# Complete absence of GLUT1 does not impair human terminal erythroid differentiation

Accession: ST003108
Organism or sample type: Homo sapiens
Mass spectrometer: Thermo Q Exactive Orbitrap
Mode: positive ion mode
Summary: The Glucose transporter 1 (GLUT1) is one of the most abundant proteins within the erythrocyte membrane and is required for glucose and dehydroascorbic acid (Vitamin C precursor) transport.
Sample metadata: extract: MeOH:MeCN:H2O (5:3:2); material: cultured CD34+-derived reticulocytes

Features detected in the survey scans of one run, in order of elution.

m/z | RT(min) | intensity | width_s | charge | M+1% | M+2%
224.0114 | 3.98 | 2.4e5 | 8 | - | - | -
148.4743 | 3.98 | 2.4e5 | 4 | - | - | -
300.9201 | 3.98 | 2.1e5 | 9 | - | - | -
152.4890 | 3.98 | 1.6e5 | 5 | - | - | -
133.9599 | 3.98 | 8.9e4 | 12 | - | - | -
170.9849 | 3.98 | 7.3e4 | 9 | - | - | -
120.9651 | 3.98 | 6.3e4 | 9 | - | - | -
89.5300 | 3.98 | 6.2e4 | 6 | - | - | -
165.9941 | 3.99 | 1.3e5 | 6 | - | - | -
179.0924 | 3.99 | 1.6e5 | 1 | - | - | -
98.9726 | 3.99 | 1.3e5 | 10 | - | - | -
225.8890 | 3.99 | 9.8e4 | 13 | - | - | -
118.9429 | 3.99 | 8.0e4 | 8 | - | - | -
253.9071 | 3.99 | 5.5e4 | 2 | - | - | -
67.9976 | 3.99 | 5.2e4 | 2 | - | - | -
85.9461 | 4.00 | 1.0e5 | 14 | - | - | -
364.7972 | 4.00 | 9.9e4 | 8 | - | - | -
168.9984 | 4.00 | 9.4e4 | 6 | - | - | -
183.0098 | 4.00 | 7.5e4 | 2 | - | - | -
202.8727 | 4.00 | 4.5e4 | 2 | - | - | -
131.9617 | 4.01 | 2.1e5 | 14 | - | - | -
133.9746 | 4.01 | 1.3e5 | 4 | - | - | -
127.9754 | 4.01 | 9.1e4 | 12 | - | - | -
193.4328 | 4.01 | 8.8e4 | 8 | - | - | -
83.4987 | 4.01 | 7.8e4 | 2 | - | - | -
256.4147 | 4.01 | 4.1e4 | 3 | - | - | -
90.9483 | 4.02 | 1.2e5 | 8 | - | - | -
176.9533 | 4.02 | 7.2e4 | 2 | - | - | -
118.9600 | 4.02 | 5.5e4 | 3 | - | - | -
71.9411 | 4.02 | 5.3e4 | 6 | - | - | -
199.1802 | 4.02 | 5.0e4 | 6 | - | - | -
68.9435 | 4.02 | 3.7e4 | 3 | - | - | -
166.9907 | 4.02 | 2.3e5 | 12 | - | - | -
127.9722 | 4.02 | 2.1e5 | 11 | - | - | -
132.9748 | 4.02 | 9.1e4 | 10 | - | - | -
135.9699 | 4.02 | 8.8e4 | 21 | - | - | -
320.7922 | 4.02 | 3.7e4 | 2 | - | - | -
68.4959 | 4.03 | 2.3e5 | 9 | - | - | -
92.0067 | 4.03 | 2.2e5 | 2 | - | - | -
77.5010 | 4.03 | 2.0e5 | 5 | - | - | -
123.9644 | 4.03 | 2.0e5 | 13 | - | - | -
110.9535 | 4.03 | 1.7e5 | 16 | - | - | -
152.4890 | 4.03 | 1.4e5 | 1 | - | - | -
190.9433 | 4.03 | 1.3e5 | 2 | - | - | -
155.9669 | 4.03 | 1.2e5 | 14 | - | - | -
124.9777 | 4.03 | 1.0e5 | 13 | - | - | -
121.9568 | 4.03 | 7.8e4 | 10 | - | - | -
96.9724 | 4.03 | 7.6e4 | 6 | - | - | -
102.1281 | 4.03 | 7.1e4 | 3 | - | - | -
120.9689 | 4.03 | 6.8e4 | 2 | - | - | -
124.9676 | 4.03 | 6.1e4 | 9 | - | - | -
144.9622 | 4.03 | 5.2e4 | 4 | - | - | -
152.9723 | 4.03 | 4.0e4 | 4 | - | - | -
87.5063 | 4.03 | 1.2e5 | 8 | - | - | -
84.9382 | 4.03 | 9.3e4 | 9 | - | - | -
109.9620 | 4.03 | 8.3e4 | 8 | - | - | -
130.9330 | 4.03 | 7.8e4 | 10 | - | - | -
128.9709 | 4.03 | 7.5e4 | 18 | - | - | -
158.9721 | 4.03 | 7.0e4 | 3 | - | - | -
127.9796 | 4.03 | 6.7e4 | 10 | - | - | -
420.7871 | 4.03 | 6.3e4 | 4 | - | - | -
86.5062 | 4.03 | 5.6e4 | 22 | - | - | -
243.8827 | 4.03 | 5.2e4 | 3 | - | - | -
295.1098 | 4.03 | 4.6e4 | 4 | - | - | -
86.0070 | 4.04 | 1.7e5 | 24 | - | - | -
113.9408 | 4.04 | 1.4e5 | 8 | - | - | -
117.9668 | 4.04 | 1.2e5 | 5 | - | - | -
142.9495 | 4.04 | 7.6e4 | 10 | - | - | -
194.9464 | 4.04 | 4.2e4 | 8 | - | - | -
88.0049 | 4.04 | 2.6e5 | 26 | - | - | -
83.9305 | 4.04 | 8.3e4 | 19 | - | - | -
117.9801 | 4.04 | 5.1e4 | 29 | - | - | -
267.9006 | 4.04 | 4.5e4 | 11 | - | - | -
137.4827 | 4.04 | 3.8e4 | 2 | - | - | -
148.9532 | 4.05 | 4.0e4 | 13 | - | - | -
111.9486 | 4.05 | 3.1e4 | 2 | - | - | -
133.9745 | 4.06 | 1.6e5 | 2 | - | - | -
217.9491 | 4.06 | 8.0e4 | 8 | - | - | -
251.9285 | 4.06 | 7.2e4 | 10 | - | - | -
224.8813 | 4.06 | 5.1e4 | 10 | - | - | -
102.9548 | 4.06 | 3.9e4 | 3 | - | - | -
95.0444 | 4.06 | 5.3e4 | 8 | - | - | -
142.9665 | 4.07 | 1.8e5 | 16 | - | - | -
88.9327 | 4.07 | 3.7e4 | 9 | - | - | -
196.9933 | 4.07 | 3.7e4 | 4 | - | - | -
92.0069 | 4.08 | 1.5e5 | 3 | - | - | -
136.4625 | 4.08 | 6.4e4 | 8 | - | - | -
170.9729 | 4.08 | 3.6e4 | 3 | - | - | -
249.9126 | 4.08 | 3.1e4 | 3 | - | - | -
179.0925 | 4.09 | 8.9e4 | 4 | - | - | -
211.9404 | 4.09 | 5.0e4 | 6 | - | - | -
129.9541 | 4.09 | 3.9e4 | 10 | - | - | -
191.9344 | 4.09 | 3.9e4 | 8 | - | - | -
127.4573 | 4.09 | 3.9e4 | 6 | - | - | -
125.4717 | 4.09 | 3.7e4 | 5 | - | - | -
133.9747 | 4.09 | 1.2e5 | 14 | - | - | -
311.4528 | 4.09 | 9.7e4 | 10 | - | - | -
190.9929 | 4.09 | 7.7e4 | 10 | - | - | -
261.4906 | 4.09 | 6.1e4 | 4 | - | - | -
88.0104 | 4.09 | 5.1e4 | 4 | - | - | -
234.9471 | 4.09 | 4.2e4 | 26 | - | - | -
113.5187 | 4.09 | 3.8e4 | 2 | - | - | -
199.9876 | 4.10 | 2.8e5 | 13 | - | - | -
200.9721 | 4.10 | 2.1e5 | 33 | - | - | -
90.5104 | 4.10 | 1.2e5 | 3 | - | - | -
294.8624 | 4.10 | 1.1e5 | 5 | - | - | -
123.9486 | 4.10 | 4.1e4 | 2 | - | - | -
227.9825 | 4.10 | 5.4e4 | 4 | - | - | -
166.4748 | 4.10 | 4.1e4 | 6 | - | - | -
138.9719 | 4.10 | 3.3e4 | 4 | - | - | -
187.9596 | 4.10 | 3.0e4 | 10 | - | - | -
84.0644 | 4.11 | 4.9e4 | 5 | - | - | -
100.0398 | 4.12 | 1.2e5 | 4 | - | - | -
85.0403 | 4.12 | 8.8e4 | 7 | - | - | -
345.8932 | 4.12 | 7.1e4 | 15 | - | - | -
224.9881 | 4.12 | 3.8e4 | 7 | - | - | -
147.9449 | 4.12 | 3.8e4 | 10 | - | - | -
177.0644 | 4.12 | 5.5e4 | 14 | - | - | -
123.9698 | 4.12 | 4.6e4 | 5 | - | - | -
152.9723 | 4.12 | 4.0e4 | 4 | - | - | -
130.0862 | 4.12 | 3.4e4 | 2 | - | - | -
239.1057 | 4.12 | 3.4e4 | 11 | - | - | -
413.2656 | 4.12 | 2.8e4 | 3 | - | - | -
195.9303 | 4.12 | 2.5e4 | 8 | - | - | -
87.5063 | 4.13 | 1.0e5 | 6 | - | - | -
169.9973 | 4.13 | 2.5e4 | 2 | - | - | -
285.9168 | 4.13 | 2.3e4 | 22 | - | - | -
100.0636 | 4.13 | 1.1e5 | 6 | - | - | -
72.0690 | 4.13 | 7.4e4 | 7 | - | - | -
348.9465 | 4.13 | 3.0e4 | 7 | - | - | -
137.9228 | 4.13 | 2.7e4 | 5 | - | - | -
295.1099 | 4.13 | 2.3e4 | 3 | - | - | -
159.9649 | 4.14 | 5.2e4 | 22 | - | - | -
170.9729 | 4.14 | 3.3e4 | 6 | - | - | -
97.9919 | 4.14 | 1.7e4 | 4 | - | - | -
184.9607 | 4.15 | 5.0e4 | 14 | - | - | -
149.9664 | 4.15 | 4.8e4 | 15 | - | - | -
83.0382 | 4.15 | 2.8e4 | 12 | - | - | -
159.9618 | 4.16 | 5.7e4 | 23 | - | - | -
162.0019 | 4.16 | 2.9e4 | 14 | - | - | -
238.9274 | 4.16 | 2.6e4 | 12 | - | - | -
202.1800 | 4.16 | 2.0e4 | 4 | - | - | -
236.9384 | 4.16 | 8.1e4 | 25 | - | - | -
92.0069 | 4.16 | 6.9e4 | 3 | - | - | -
141.9353 | 4.16 | 1.8e4 | 7 | - | - | -
69.9945 | 4.17 | 1.3e5 | 6 | - | - | -
203.9517 | 4.17 | 3.3e4 | 5 | - | - | -
337.4384 | 4.17 | 2.5e4 | 9 | - | - | -
127.4721 | 4.17 | 2.3e4 | 9 | - | - | -
81.9383 | 4.18 | 2.0e4 | 3 | - | - | -
152.9774 | 4.18 | 1.9e4 | 4 | - | - | -
273.8959 | 4.18 | 1.8e4 | 10 | - | - | -
148.0184 | 4.18 | 1.5e4 | 3 | - | - | -
78.9997 | 4.19 | 2.4e5 | 4 | - | - | -
234.9330 | 4.19 | 2.3e4 | 11 | - | - | -
97.0289 | 4.19 | 2.3e4 | 7 | - | - | -
108.9142 | 4.19 | 2.2e4 | 8 | - | - | -
232.9799 | 4.19 | 2.1e4 | 16 | - | - | -
82.0229 | 4.19 | 1.8e4 | 3 | - | - | -
136.0617 | 4.19 | 2.5e5 | 17 | - | - | -
156.9659 | 4.19 | 1.4e5 | 25 | - | - | -
145.9296 | 4.19 | 7.9e4 | 24 | - | - | -
66.4916 | 4.19 | 5.7e4 | 21 | - | - | -
208.9436 | 4.19 | 5.2e4 | 27 | - | - | -
280.9605 | 4.19 | 4.7e4 | 12 | - | - | -
301.4738 | 4.19 | 4.7e4 | 9 | - | - | -
328.4333 | 4.19 | 3.5e4 | 8 | - | - | -
526.9531 | 4.19 | 3.0e4 | 13 | - | - | -
267.1564 | 4.19 | 2.7e4 | 6 | - | - | -
281.9457 | 4.19 | 2.5e4 | 17 | - | - | -
606.9192 | 4.20 | 5.2e4 | 21 | - | - | -
87.5059 | 4.21 | 1.1e5 | 3 | - | - | -
69.4960 | 4.21 | 4.5e4 | 5 | - | - | -
372.5446 | 4.22 | 1.9e4 | 2 | - | - | -
114.9484 | 4.22 | 1.6e4 | 7 | - | - | -
98.9726 | 4.22 | 1.4e4 | 2 | - | - | -
87.5064 | 4.24 | 9.1e4 | 14 | - | - | -
156.9824 | 4.24 | 2.3e4 | 22 | - | - | -
195.9120 | 4.24 | 2.3e4 | 21 | - | - | -
293.1742 | 4.24 | 1.9e4 | 3 | - | - | -
100.9573 | 4.24 | 2.2e4 | 3 | - | - | -
78.9997 | 4.25 | 1.6e5 | 4 | - | - | -
112.5201 | 4.25 | 2.1e4 | 4 | - | - | -
289.9657 | 4.25 | 3.6e4 | 8 | - | - | -
389.1112 | 4.25 | 1.9e4 | 2 | - | - | -
92.0070 | 4.27 | 2.4e4 | 5 | - | - | -
193.9206 | 4.27 | 2.2e4 | 20 | - | - | -
140.9664 | 4.27 | 2.2e4 | 4 | - | - | -
97.9919 | 4.27 | 2.1e4 | 3 | - | - | -
481.9554 | 4.27 | 1.6e4 | 3 | - | - | -
447.1169 | 4.27 | 1.5e4 | 4 | - | - | -
192.9794 | 4.27 | 1.4e4 | 12 | - | - | -
117.9351 | 4.28 | 1.2e5 | 30 | - | - | -
108.5179 | 4.28 | 2.4e4 | 14 | - | - | -
275.8883 | 4.28 | 1.7e4 | 4 | - | - | -
295.1101 | 4.28 | 1.5e4 | 2 | - | - | -
195.9303 | 4.28 | 1.5e4 | 7 | - | - | -
108.9586 | 4.28 | 1.5e4 | 2 | - | - | -
158.0811 | 4.28 | 1.3e4 | 4 | - | - | -
110.0604 | 4.28 | 1.2e4 | 3 | - | - | -
97.0100 | 4.32 | 2.2e4 | 16 | - | - | -
78.5012 | 4.33 | 5.3e4 | 6 | - | - | -
163.9979 | 4.33 | 1.6e4 | 24 | - | - | -
308.8574 | 4.33 | 1.4e4 | 4 | - | - | -
144.1018 | 4.33 | 1.2e4 | 3 | - | - | -
194.1176 | 4.34 | 1.6e4 | 17 | - | - | -
206.0667 | 4.34 | 1.2e4 | 9 | - | - | -
126.1028 | 4.34 | 2.4e4 | 15 | - | - | -
131.9670 | 4.34 | 1.4e4 | 6 | - | - | -
88.5040 | 4.36 | 1.5e4 | 13 | - | - | -
156.0420 | 4.36 | 1.2e4 | 3 | - | - | -
435.9487 | 4.36 | 1.6e4 | 32 | - | - | -
133.1013 | 4.37 | 1.1e4 | 5 | - | - | -
71.5303 | 4.39 | 1.1e4 | 3 | - | - | -
111.0920 | 4.39 | 2.9e4 | 16 | - | - | -
103.0871 | 4.39 | 1.4e4 | 14 | - | - | -
207.9851 | 4.39 | 1.2e4 | 7 | - | - | -
69.4960 | 4.39 | 1.2e4 | 5 | - | - | -
130.1228 | 4.39 | 1.1e4 | 4 | - | - | -
111.5222 | 4.40 | 2.2e4 | 3 | - | - | -
149.9528 | 4.40 | 1.7e4 | 17 | - | - | -
127.0868 | 4.40 | 1.5e4 | 14 | - | - | -
132.1020 | 4.40 | 1.3e4 | 4 | - | - | -
172.1525 | 4.40 | 1.3e4 | 8 | - | - | -
155.9935 | 4.41 | 1.6e4 | 3 | - | - | -
140.9855 | 4.41 | 1.1e4 | 14 | - | - | -
191.9345 | 4.41 | 1.0e4 | 4 | - | - | -
164.9949 | 4.42 | 1.2e4 | 19 | - | - | -
254.0835 | 4.42 | 1.8e4 | 26 | - | - | -
447.1157 | 4.42 | 1.5e4 | 6 | - | - | -
114.9485 | 4.42 | 1.1e4 | 3 | - | - | -
481.9556 | 4.43 | 1.4e4 | 22 | - | - | -
156.9746 | 4.44 | 1.2e4 | 3 | - | - | -
113.0350 | 4.46 | 9.9e3 | 9 | - | - | -
79.0550 | 4.46 | 8.9e3 | 5 | - | - | -
131.9695 | 4.47 | 8.7e3 | 12 | - | - | -
149.9612 | 4.48 | 1.0e4 | 7 | - | - | -
156.0421 | 4.48 | 9.8e3 | 5 | - | - | -
87.5064 | 4.51 | 4.1e4 | 8 | - | - | -
267.9009 | 4.51 | 8.5e3 | 3 | - | - | -
166.9431 | 4.51 | 8.2e3 | 5 | - | - | -
101.0238 | 4.55 | 1.1e4 | 17 | - | - | -
91.0573 | 4.55 | 8.2e3 | 3 | - | - | -
111.0099 | 4.55 | 9.1e3 | 8 | - | - | -
130.0170 | 4.55 | 8.6e3 | 4 | - | - | -
213.1596 | 4.55 | 8.3e3 | 6 | - | - | -
201.9719 | 4.56 | 1.2e4 | 26 | - | - | -
208.9821 | 4.56 | 1.1e4 | 15 | - | - | -
108.9142 | 4.56 | 9.9e3 | 14 | - | - | -
115.0389 | 4.56 | 9.0e3 | 4 | - | - | -
137.0822 | 4.56 | 8.8e3 | 3 | - | - | -
177.9558 | 4.56 | 8.8e3 | 5 | - | - | -
197.1032 | 4.57 | 1.6e4 | 12 | - | - | -
156.9746 | 4.57 | 9.7e3 | 20 | - | - | -
168.9896 | 4.57 | 8.7e3 | 11 | - | - | -
195.1379 | 4.57 | 7.7e3 | 4 | - | - | -
303.8835 | 4.58 | 1.2e4 | 3 | - | - | -
117.0549 | 4.58 | 1.1e4 | 5 | - | - | -
429.0884 | 4.58 | 1.0e4 | 15 | - | - | -
137.0596 | 4.58 | 9.0e3 | 5 | - | - | -
97.0097 | 4.59 | 1.4e4 | 11 | - | - | -
151.0418 | 4.60 | 9.8e3 | 5 | - | - | -
703.2136 | 4.60 | 9.3e3 | 4 | - | - | -
109.0288 | 4.60 | 1.1e4 | 10 | - | - | -
538.1628 | 4.60 | 9.3e3 | 5 | - | - | -
211.9312 | 4.60 | 8.7e3 | 7 | - | - | -
91.0509 | 4.60 | 8.5e3 | 4 | - | - | -
146.0811 | 4.61 | 7.7e3 | 4 | - | - | -
332.5614 | 4.62 | 1.3e4 | 14 | - | - | -
96.0450 | 4.63 | 1.1e4 | 8 | - | - | -
135.0806 | 4.63 | 9.9e3 | 5 | - | - | -
119.0858 | 4.63 | 9.1e3 | 5 | - | - | -
91.0573 | 4.64 | 1.1e4 | 8 | - | - | -
87.5064 | 4.65 | 2.5e4 | 12 | - | - | -
173.9847 | 4.65 | 8.9e3 | 9 | - | - | -
130.0170 | 4.66 | 9.8e3 | 22 | - | - | -
132.9309 | 4.66 | 9.2e3 | 14 | - | - | -
163.0753 | 4.66 | 9.1e3 | 7 | - | - | -
114.9485 | 4.67 | 8.5e3 | 5 | - | - | -
183.1379 | 4.67 | 8.5e3 | 13 | - | - | -
213.1848 | 4.67 | 8.3e3 | 7 | - | - | -
131.0703 | 4.67 | 7.3e3 | 4 | - | - | -
88.1128 | 4.68 | 1.2e4 | 12 | - | - | -
120.9651 | 4.69 | 9.9e3 | 3 | - | - | -
103.0871 | 4.69 | 8.1e3 | 6 | - | - | -
103.0507 | 4.70 | 1.1e4 | 19 | - | - | -
238.1296 | 4.71 | 1.2e4 | 20 | - | - | -
138.0662 | 4.71 | 1.1e4 | 11 | - | - | -
137.0822 | 4.71 | 1.1e4 | 3 | - | - | -
538.1630 | 4.71 | 9.0e3 | 4 | - | - | -
308.0907 | 4.71 | 9.0e3 | 7 | - | - | -
155.0703 | 4.71 | 8.2e3 | 4 | - | - | -
85.0849 | 4.71 | 8.1e3 | 6 | - | - | -
91.0576 | 4.72 | 1.3e4 | 9 | - | - | -
129.0530 | 4.72 | 8.3e3 | 7 | - | - | -
97.0100 | 4.73 | 1.4e4 | 6 | - | - | -
303.8836 | 4.73 | 9.9e3 | 6 | - | - | -
684.2024 | 4.73 | 7.7e3 | 4 | - | - | -
78.5012 | 4.74 | 8.8e3 | 5 | - | - | -
280.9605 | 4.75 | 1.2e4 | 11 | - | - | -
703.2141 | 4.75 | 9.6e3 | 10 | - | - | -
115.0389 | 4.75 | 9.3e3 | 7 | - | - | -
109.0288 | 4.75 | 9.1e3 | 7 | - | - | -
119.0858 | 4.76 | 8.9e3 | 11 | - | - | -
129.1388 | 4.76 | 8.7e3 | 9 | - | - | -
129.0204 | 4.76 | 8.2e3 | 5 | - | - | -
508.1883 | 4.77 | 9.6e3 | 5 | - | - | -
185.9842 | 4.77 | 8.8e3 | 12 | - | - | -
147.9520 | 4.77 | 8.3e3 | 4 | - | - | -
95.0498 | 4.77 | 7.8e3 | 4 | - | - | -
668.1763 | 4.77 | 7.1e3 | 3 | - | - | -
167.0128 | 4.78 | 9.5e3 | 10 | - | - | -
119.9753 | 4.78 | 8.4e3 | 6 | - | - | -
70.5151 | 4.79 | 1.1e4 | 9 | - | - | -
101.0122 | 4.79 | 1.0e4 | 5 | - | - | -
538.1637 | 4.82 | 9.7e3 | 4 | - | - | -
313.2734 | 4.82 | 9.1e3 | 10 | - | - | -
79.9975 | 4.82 | 9.0e3 | 7 | - | - | -
95.9741 | 4.82 | 8.4e3 | 5 | - | - | -
97.0766 | 4.82 | 7.6e3 | 3 | - | - | -
269.2109 | 4.83 | 9.7e3 | 13 | - | - | -
611.1848 | 4.83 | 7.8e3 | 5 | - | - | -
136.9312 | 4.84 | 9.4e3 | 7 | - | - | -
115.0393 | 4.84 | 9.1e3 | 9 | - | - | -
90.9773 | 4.84 | 9.1e3 | 6 | - | - | -
97.0099 | 4.84 | 1.2e4 | 3 | - | - | -
129.0524 | 4.85 | 7.2e3 | 3 | - | - | -
229.1797 | 4.86 | 1.1e4 | 6 | - | - | -
629.1946 | 4.86 | 8.2e3 | 2 | - | - | -
97.0094 | 4.87 | 9.7e3 | 4 | - | - | -
141.1272 | 4.88 | 1.3e4 | 7 | - | - | -
173.1172 | 4.88 | 8.8e3 | 7 | - | - | -
464.1300 | 4.88 | 7.8e3 | 8 | - | - | -
109.0228 | 4.88 | 7.7e3 | 5 | - | - | -
132.9302 | 4.88 | 7.7e3 | 3 | - | - | -
481.9557 | 4.89 | 1.0e4 | 9 | - | - | -
137.0596 | 4.89 | 8.8e3 | 10 | - | - | -
97.0099 | 4.91 | 1.3e4 | 4 | - | - | -
184.1445 | 4.91 | 9.3e3 | 10 | - | - | -
152.0706 | 4.91 | 8.7e3 | 5 | - | - | -
156.9746 | 4.91 | 8.3e3 | 6 | - | - | -
668.1763 | 4.91 | 7.9e3 | 7 | - | - | -
101.0238 | 4.91 | 7.2e3 | 6 | - | - | -
128.1071 | 4.91 | 1.0e4 | 12 | - | - | -
101.0122 | 4.91 | 8.7e3 | 3 | - | - | -
109.0288 | 4.92 | 8.7e3 | 4 | - | - | -
301.4738 | 4.93 | 8.5e3 | 7 | - | - | -
106.0503 | 4.93 | 7.9e3 | 7 | - | - | -
113.0350 | 4.94 | 8.7e3 | 22 | - | - | -
112.0510 | 4.94 | 7.4e3 | 4 | - | - | -
151.1480 | 4.96 | 8.6e3 | 12 | - | - | -
195.1379 | 4.96 | 7.9e3 | 4 | - | - | -
